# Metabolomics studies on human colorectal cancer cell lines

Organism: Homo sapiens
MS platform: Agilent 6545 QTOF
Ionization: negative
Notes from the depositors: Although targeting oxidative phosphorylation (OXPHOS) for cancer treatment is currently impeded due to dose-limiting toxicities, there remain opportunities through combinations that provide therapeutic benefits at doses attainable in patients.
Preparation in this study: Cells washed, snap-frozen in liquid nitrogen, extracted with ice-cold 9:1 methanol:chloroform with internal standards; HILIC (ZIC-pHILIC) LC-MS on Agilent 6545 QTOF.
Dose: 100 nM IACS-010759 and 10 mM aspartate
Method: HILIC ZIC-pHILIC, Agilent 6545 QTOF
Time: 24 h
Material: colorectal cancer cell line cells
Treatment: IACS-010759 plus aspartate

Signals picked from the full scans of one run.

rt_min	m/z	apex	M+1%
22.26	188.998	3.0e3	-
22.27	196.904	2.5e3	-
22.28	96.960	3.0e3	-
22.28	234.941	2.9e3	-
22.30	293.175	2.5e3	-
22.31	210.972	4.2e3	-
22.35	353.078	3.2e3	-
22.35	214.914	2.7e3	-
22.36	560.900	2.9e3	-
22.36	78.977	2.9e3	-
22.36	294.901	2.7e3	-
22.38	234.924	6.3e3	-
22.41	156.959	4.4e3	-
22.44	237.143	4.2e3	-
22.47	231.005	2.3e3	-
22.48	310.876	2.7e3	-
22.48	380.976	2.7e3	-
22.48	257.925	2.5e3	-
22.49	233.942	4.7e3	-
22.49	234.941	3.4e3	-
22.49	132.923	3.2e3	-
22.49	562.871	2.5e3	-
22.52	288.949	1.1e4	-
22.52	311.901	2.4e3	-
22.54	138.986	5.9e3	-
22.54	281.107	2.7e3	-
22.55	353.082	3.2e3	-
22.55	139.000	2.7e3	-
22.57	435.084	3.6e3	-
22.58	258.940	4.2e3	-
22.58	325.184	2.1e3	-
22.59	302.052	2.2e3	-
22.61	156.959	4.9e3	-
22.61	418.076	4.2e3	-
22.61	188.956	2.8e3	-
22.61	311.168	2.3e3	-
22.63	417.095	7.6e3	26
22.64	115.921	5.5e3	-
22.64	238.978	3.2e3	-
22.64	310.876	2.6e3	-
22.65	263.097	3.1e3	30
22.65	139.014	2.3e3	-
22.66	96.990	5.0e3	-
22.67	257.924	2.4e3	-
22.71	288.969	5.2e3	-
22.71	320.062	3.1e3	-
22.72	78.977	3.3e3	-
22.73	197.975	2.1e3	-
22.74	197.958	3.9e3	-
22.74	199.954	2.3e3	-
22.75	204.931	2.6e3	-
22.75	302.927	2.2e3	-
22.75	144.060	2.1e3	-
22.76	170.997	2.7e3	-
22.76	210.990	2.7e3	-
22.76	329.092	2.1e3	-
22.77	560.901	2.3e3	-
22.77	418.099	2.3e3	-
22.79	139.002	2.7e3	-
22.79	128.035	2.4e3	-
22.79	189.033	2.1e3	-
22.80	352.098	6.2e3	-
22.81	353.079	3.2e3	-
22.82	242.980	2.2e3	-
22.82	270.939	2.2e3	-
22.84	234.925	7.4e3	-
22.84	189.035	2.2e3	-
22.85	239.158	2.6e3	-
22.90	313.930	8.0e3	-
22.91	259.920	2.2e3	-
22.92	294.900	4.0e3	-
22.93	146.040	3.4e3	-
22.93	560.902	2.1e3	-
22.94	199.954	2.1e3	-
22.96	144.045	3.9e3	-
22.96	144.060	2.2e3	-
22.96	311.901	2.1e3	-
22.97	223.170	2.9e3	-
22.97	137.951	2.2e3	-
22.98	189.033	2.7e3	-
22.98	418.099	2.1e3	-
22.99	245.918	2.4e3	-
22.99	394.998	2.3e3	-
23.00	78.978	2.6e3	-
23.02	228.932	3.1e3	-
23.03	435.106	2.4e3	-
23.03	306.097	2.2e3	-
23.05	214.914	4.0e3	-
23.05	147.029	2.8e3	-
23.05	257.926	2.6e3	-
23.05	353.101	2.1e3	-
23.06	336.898	4.6e3	-
23.06	326.031	3.1e3	-
23.08	313.952	3.9e3	-
23.09	233.038	2.2e3	-
23.10	330.980	3.4e3	-
23.10	287.953	3.2e3	-
23.11	603.987	2.3e3	-
23.14	293.911	2.4e3	-
23.14	331.001	2.0e3	-
23.15	310.902	9.1e3	-
23.17	156.946	9.6e3	-
23.19	391.907	3.5e3	-
23.20	137.987	3.0e3	-
23.20	204.933	2.4e3	-
23.21	258.940	4.8e3	-
23.21	257.929	2.7e3	-
23.23	233.924	9.6e3	-
23.23	234.924	7.2e3	-
23.23	234.940	3.9e3	-
23.24	310.922	4.5e3	-
23.24	293.891	3.8e3	-
23.25	133.014	3.4e3	-
23.27	189.032	2.6e3	-
23.30	366.927	3.0e3	-
23.32	292.911	8.8e3	-
23.32	155.962	7.4e3	-
23.32	233.942	4.7e3	-
23.32	239.158	2.7e3	-
23.32	418.099	2.6e3	-
23.33	120.053	5.2e3	-
23.33	122.983	3.3e3	-
23.33	259.922	2.3e3	-
23.34	394.975	3.9e3	-
23.34	311.902	2.5e3	-
23.35	416.088	3.3e3	-
23.35	242.979	2.4e3	-
23.36	139.014	2.1e3	-
23.37	257.929	2.3e3	-
23.37	310.876	2.2e3	-
23.38	78.977	3.0e3	-
23.39	96.980	9.2e3	-
23.39	417.096	8.5e3	-
23.39	242.961	4.1e3	-
23.42	326.032	2.8e3	-
23.44	274.882	2.9e3	-
23.45	137.936	3.9e3	-
23.45	435.106	2.6e3	-
23.46	188.998	2.5e3	-
23.47	234.924	6.8e3	-
23.47	188.956	3.1e3	-
23.50	188.035	3.8e3	-
23.51	188.939	4.9e3	-
23.51	313.951	4.0e3	-
23.53	96.990	5.0e3	-
23.55	302.928	2.2e3	-
23.56	202.943	2.6e3	-
23.56	336.918	2.3e3	-
23.59	352.098	4.4e3	-
23.60	274.881	4.2e3	-
23.60	312.900	2.1e3	-
23.61	257.928	2.5e3	-
23.62	273.903	3.0e3	-
23.63	120.053	5.3e3	-
23.65	156.959	4.6e3	-
23.65	444.970	2.2e3	-
23.67	174.971	7.5e3	-
23.68	370.869	2.7e3	-
23.68	373.082	2.3e3	-
23.70	228.932	3.4e3	-
23.71	115.934	2.9e3	-
23.72	234.923	6.1e3	-
23.77	255.232	2.2e3	-
23.78	313.951	3.1e3	-
23.82	178.911	2.7e3	-
23.86	188.997	2.0e3	-
23.89	428.837	2.6e3	-
23.90	234.926	5.4e3	-
23.90	394.975	2.9e3	-
23.91	96.990	4.5e3	-
23.92	603.985	2.5e3	-
23.92	188.999	2.3e3	-
23.94	350.882	6.1e3	-
23.94	178.894	3.5e3	-
23.94	178.910	2.7e3	-
23.96	417.096	7.0e3	-
23.96	122.967	5.4e3	-
23.96	188.956	2.1e3	-
23.96	370.868	2.1e3	-
23.98	178.902	2.5e3	-
24.00	156.959	4.4e3	-
24.00	257.925	2.5e3	-
24.01	337.903	2.2e3	-
24.03	1115.905	5.0e3	48
24.03	352.860	3.8e3	-
24.04	197.906	2.9e3	-
24.06	199.954	2.4e3	-
24.08	418.099	2.5e3	-
24.12	259.921	2.3e3	-
24.13	350.880	5.5e3	-
24.14	351.861	3.6e3	-
24.15	428.840	2.4e3	-
24.17	330.978	2.1e3	-
24.18	270.888	4.1e3	-
24.18	313.952	2.8e3	-
24.18	603.986	2.4e3	-
24.20	117.942	7.4e3	-
24.21	114.947	4.4e3	-
24.22	350.882	5.7e3	-
24.23	118.930	4.6e3	-
24.23	174.901	3.3e3	-
24.23	188.997	2.3e3	-
24.24	192.927	9.5e3	-
24.24	274.883	9.2e3	-
24.24	159.892	9.2e3	-
24.24	273.903	7.8e3	-
24.24	1037.928	4.0e3	-
24.26	114.934	7.5e3	-
24.27	242.979	2.6e3	-
24.29	99.938	1.0e4	-
24.30	78.977	2.8e3	-
24.30	302.928	2.4e3	-
24.31	198.971	6.2e3	16
24.31	100.934	3.9e3	-
24.32	120.053	4.9e3	-
24.32	177.912	4.0e3	-
24.32	178.894	3.7e3	-
24.32	178.910	2.9e3	-
24.33	197.908	2.8e3	-
24.33	418.098	2.5e3	-
24.35	96.961	2.2e3	-
24.36	274.900	5.0e3	-
24.38	603.987	2.5e3	-
24.39	159.908	4.3e3	-
24.39	257.924	2.5e3	-
24.39	469.944	2.4e3	-
24.40	156.959	3.5e3	-
24.44	197.905	2.3e3	-
24.49	156.960	3.0e3	-
24.49	137.987	2.6e3	-
24.50	174.971	4.3e3	-
24.51	274.887	7.4e3	-
24.56	273.903	6.7e3	-
24.57	196.921	9.2e3	-
24.58	96.961	2.4e3	-
24.61	112.951	3.1e3	-
24.61	239.158	3.0e3	-
24.61	78.978	2.4e3	-
24.62	257.925	2.4e3	-
24.63	352.096	2.5e3	-
24.66	112.937	5.3e3	-
24.66	146.040	3.8e3	-
24.66	139.001	2.5e3	-
24.66	178.904	2.2e3	-
24.71	198.970	6.5e3	-
24.72	120.053	4.6e3	-
24.74	197.973	2.4e3	-
24.76	88.988	3.5e3	-
24.78	352.098	2.4e3	-
24.78	78.977	2.4e3	-
24.78	466.893	2.3e3	-
24.79	177.911	2.7e3	-
24.80	344.062	2.1e3	-
24.80	302.926	2.1e3	-
24.82	249.994	9.0e3	-
24.84	198.958	9.9e3	-
24.85	335.041	2.2e3	-
24.86	418.098	2.6e3	-
24.86	156.944	2.4e3	-
24.87	314.886	2.7e3	-
24.88	252.998	2.1e3	-
24.89	416.087	2.7e3	-
24.91	417.095	9.6e3	-
24.91	189.032	3.2e3	-
24.93	232.930	7.4e3	-
24.93	466.892	3.3e3	-
24.93	411.089	3.1e3	-
24.93	603.985	2.4e3	-
24.93	257.928	2.1e3	-
24.94	197.972	2.7e3	-
24.96	196.921	5.3e3	-
24.96	178.908	2.1e3	-
24.97	342.024	2.1e3	-
24.98	198.954	1.0e4	-
24.98	198.968	7.9e3	-
24.98	436.109	3.8e3	27
25.01	409.922	2.3e3	-
25.02	232.941	4.8e3	-
25.02	418.098	2.5e3	-
25.03	116.982	2.3e3	-
25.04	242.963	4.2e3	-
25.05	249.994	8.1e3	-
25.05	188.998	2.4e3	-
25.07	326.030	2.9e3	-
25.12	189.034	2.2e3	-
25.13	120.053	4.9e3	-
25.14	487.881	2.3e3	-
25.15	78.967	3.1e3	-
25.15	466.892	3.0e3	-
25.15	177.900	2.2e3	-
25.16	232.930	7.1e3	-
25.18	145.113	4.2e3	-
25.21	145.098	8.9e3	-
25.22	434.097	2.8e3	-
25.23	273.903	3.2e3	-
25.24	188.998	2.1e3	-
25.25	78.978	2.4e3	-
25.27	436.109	3.2e3	-
25.27	250.966	3.2e3	-
25.28	250.947	6.3e3	-
25.29	310.934	2.9e3	-
25.33	198.967	7.3e3	-
25.33	239.157	3.1e3	-
25.34	417.095	8.5e3	-
25.34	196.905	6.1e3	-
25.34	197.966	2.4e3	-
25.36	96.990	4.3e3	-
25.38	196.921	3.8e3	-
25.38	257.925	2.1e3	-
25.40	314.886	2.9e3	-
25.41	198.960	9.4e3	-
25.41	268.009	2.9e3	-
25.42	232.930	7.5e3	-
25.43	510.901	2.7e3	37
25.48	418.098	2.8e3	-
25.50	174.958	2.3e3	-
25.51	564.880	2.2e3	-
25.53	196.921	3.6e3	-
25.53	563.883	2.4e3	-
25.54	120.988	4.3e3	-
25.56	198.960	1.0e4	-
25.56	253.012	4.1e3	-
25.58	197.957	3.3e3	-
25.60	232.932	5.3e3	-
25.62	588.879	3.2e3	-
25.64	417.095	8.1e3	-
25.64	120.972	5.5e3	-
25.64	336.899	3.0e3	-
25.66	409.923	3.0e3	-
25.68	238.980	2.2e3	-
25.71	191.036	5.7e3	-
25.71	330.943	2.1e3	-
25.72	326.031	2.8e3	27
25.74	466.892	4.6e3	-
25.74	197.959	3.1e3	-
25.74	197.973	2.1e3	-
25.75	198.954	9.9e3	-
25.75	198.968	7.3e3	-
25.75	196.908	6.1e3	-
25.75	242.961	4.3e3	-
25.75	342.024	2.6e3	-
25.77	249.994	5.5e3	-
25.77	273.902	2.7e3	-
25.78	96.990	2.9e3	-
25.78	238.127	2.2e3	-
25.81	336.898	3.8e3	-
25.82	417.095	8.7e3	-
25.83	344.062	2.6e3	-
25.84	196.921	3.2e3	-
25.85	178.908	2.2e3	-
25.86	389.891	4.8e3	-
25.86	389.914	2.5e3	-
25.86	432.897	2.5e3	-
25.87	196.904	5.0e3	-
25.92	409.922	3.0e3	-
25.92	418.099	2.2e3	-
25.93	314.885	2.2e3	-
25.96	329.945	2.7e3	-
25.96	156.909	2.1e3	-
25.96	78.978	2.0e3	-
25.99	640.860	2.2e3	-
26.00	238.128	2.5e3	-
26.02	198.960	9.2e3	-
26.02	409.922	3.5e3	-
26.02	174.960	2.2e3	-
26.03	330.923	4.5e3	-
26.05	335.043	2.1e3	-
26.07	198.969	6.6e3	-
26.07	156.945	2.4e3	-
26.09	511.875	3.1e3	-
26.09	373.081	2.7e3	-
26.10	344.062	2.6e3	-
26.12	588.879	5.2e3	-
26.12	437.088	2.1e3	-
26.17	232.930	7.4e3	-
26.18	96.960	8.4e3	-
26.18	173.104	5.8e3	-
26.18	329.946	2.2e3	-
26.20	492.863	2.8e3	-
26.21	390.912	2.6e3	-
26.21	326.030	2.4e3	-
26.21	544.872	2.2e3	-
26.22	173.120	3.2e3	-
26.24	232.925	8.3e3	19
26.24	410.900	3.6e3	-
26.25	197.958	3.2e3	-
26.25	303.543	2.1e3	-
26.26	232.941	5.0e3	-
26.26	196.922	2.6e3	-
26.26	111.009	2.4e3	-
26.26	330.943	2.1e3	-
26.27	467.892	2.0e3	-
26.28	198.955	1.0e4	-
26.29	198.969	7.3e3	-
26.29	253.018	6.1e3	-
26.30	197.962	3.0e3	-
26.31	509.878	2.6e3	-
26.33	510.876	8.3e3	-
26.34	252.998	5.5e3	-
26.34	336.919	2.4e3	-
